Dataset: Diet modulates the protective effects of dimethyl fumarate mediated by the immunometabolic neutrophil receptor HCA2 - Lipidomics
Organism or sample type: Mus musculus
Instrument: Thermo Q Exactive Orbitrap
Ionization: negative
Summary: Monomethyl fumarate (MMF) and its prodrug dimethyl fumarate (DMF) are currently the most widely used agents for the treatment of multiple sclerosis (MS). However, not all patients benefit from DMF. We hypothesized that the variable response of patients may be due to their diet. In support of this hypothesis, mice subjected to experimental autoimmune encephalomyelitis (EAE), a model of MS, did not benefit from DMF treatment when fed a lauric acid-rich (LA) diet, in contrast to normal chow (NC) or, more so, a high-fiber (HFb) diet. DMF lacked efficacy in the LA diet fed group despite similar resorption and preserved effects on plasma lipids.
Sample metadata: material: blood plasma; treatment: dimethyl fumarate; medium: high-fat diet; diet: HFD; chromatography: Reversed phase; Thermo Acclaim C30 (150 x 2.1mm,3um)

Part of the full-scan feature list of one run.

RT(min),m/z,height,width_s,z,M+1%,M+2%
5.14,752.514,1.4e5,8,-,-,-
5.16,425.364,3.9e4,10,-,-,-
5.19,497.362,5.3e4,14,-,-,-
5.19,452.923,4.4e4,28,-,-,-
5.19,612.869,3.8e4,12,-,-,-
5.19,571.438,3.7e4,17,-,-,-
5.21,1005.632,9.3e4,8,-,-,-
5.21,595.435,8.9e4,33,1,40,-
5.21,911.569,4.9e4,8,-,-,-
5.21,569.366,4.8e4,18,-,-,-
5.23,951.577,6.7e5,8,1,65,43
5.23,978.597,3.1e5,8,1,78,31
5.23,449.364,1.5e5,11,1,31,-
5.23,505.336,8.5e4,10,1,50,-
5.23,471.345,6.7e4,10,-,-,-
5.23,499.379,6.1e4,33,1,29,-
5.23,937.584,5.5e4,8,-,-,-
5.23,550.352,5.2e4,12,-,-,-
5.23,724.874,4.2e4,18,-,-,-
5.27,722.505,9.3e4,10,1,67,-
5.27,455.390,8.2e4,15,1,35,-
5.27,508.357,6.2e4,13,-,-,-
5.27,342.000,3.7e4,18,-,-,-
5.27,554.837,3.3e4,15,-,-,-
5.30,573.453,3.8e5,54,-,-,-
5.30,609.474,1.4e5,14,1,44,-
5.30,535.308,1.0e5,10,-,-,-
5.30,631.457,4.9e4,16,-,-,-
5.30,683.284,4.4e4,8,-,-,-
5.30,576.404,3.8e4,10,-,-,-
5.30,451.325,3.7e4,15,-,-,-
5.33,547.308,2.1e5,9,1,25,-
5.33,564.298,1.2e5,8,-,-,-
5.33,550.388,5.9e4,11,-,-,-
5.33,472.348,5.9e4,12,-,-,-
5.33,540.332,5.6e4,24,-,-,-
5.33,636.425,5.5e4,8,-,-,-
5.33,591.335,5.3e4,8,-,-,-
5.33,615.296,5.2e4,8,-,-,-
5.37,610.410,7.1e4,11,1,44,-
5.37,608.431,5.0e4,13,-,-,-
5.37,548.409,5.0e4,13,-,-,-
5.37,518.362,3.9e4,9,-,-,-
5.37,545.422,3.6e4,11,-,-,-
5.40,492.347,2.3e5,11,1,30,-
5.40,522.394,1.9e5,13,1,29,-
5.40,582.415,1.6e5,13,1,34,-
5.40,552.368,5.4e4,9,-,-,-
5.40,446.332,5.2e4,7,-,-,-
5.43,509.331,3.5e5,8,1,33,4
5.43,422.307,1.1e5,7,1,25,-
5.43,588.431,5.7e4,14,-,-,-
5.45,523.378,1.1e5,19,1,35,-
5.48,501.396,3.9e5,35,1,32,-
5.48,698.479,4.2e4,10,1,50,-
5.48,798.567,3.5e4,15,1,50,-
5.51,494.363,2.7e5,10,1,27,6
5.51,480.310,5.7e4,12,-,-,-
5.51,463.323,5.7e4,8,1,29,-
5.53,947.508,8.5e4,13,1,44,14
5.57,427.322,5.1e4,8,-,-,-
5.63,477.396,8.3e4,38,1,28,-
5.63,860.568,3.5e4,7,-,-,-
5.68,741.382,3.3e5,8,1,30,-
5.68,762.536,2.6e5,11,1,44,-
5.68,809.369,2.3e5,8,-,-,-
5.68,561.323,1.8e5,11,-,-,-
5.68,818.556,7.0e4,7,-,-,-
5.72,923.507,5.0e5,13,1,47,-
5.72,877.356,2.1e5,8,-,-,-
5.76,872.496,4.7e5,9,1,47,-
5.76,691.505,4.5e5,12,-,-,-
5.76,1008.472,2.9e5,11,1,59,-
5.76,631.483,2.8e5,13,-,-,-
5.76,1076.456,2.1e5,9,-,-,-
5.76,842.556,9.0e4,20,-,-,-
5.76,451.380,6.7e4,19,-,-,-
5.76,564.936,6.4e4,22,-,-,-
5.81,465.341,4.1e5,12,-,-,-
5.81,940.483,3.9e5,11,1,65,-
5.81,675.407,2.8e5,12,-,-,-
5.81,409.137,2.1e5,9,-,-,-
5.81,905.520,1.6e5,12,-,-,-
5.81,1144.444,1.4e5,9,-,-,-
5.81,803.532,1.1e5,6,-,-,-
5.81,442.094,1.1e5,20,-,-,-
5.81,794.481,1.1e5,9,-,-,-
5.84,325.184,3.8e5,9,-,-,-
5.84,311.169,3.5e5,9,-,-,-
5.84,293.176,3.2e5,9,-,-,-
5.84,315.042,2.8e5,12,-,-,-
5.84,590.447,2.7e5,26,-,-,-
5.84,351.252,2.5e5,6,-,-,-
5.84,590.420,2.5e5,12,-,-,-
5.84,339.200,2.3e5,9,-,-,-
5.84,441.088,2.0e5,9,-,-,-
5.84,674.414,2.0e5,6,-,-,-
5.84,503.412,1.9e5,27,1,34,-
5.84,588.899,1.8e5,16,-,-,-
5.84,265.148,1.4e5,9,-,-,-
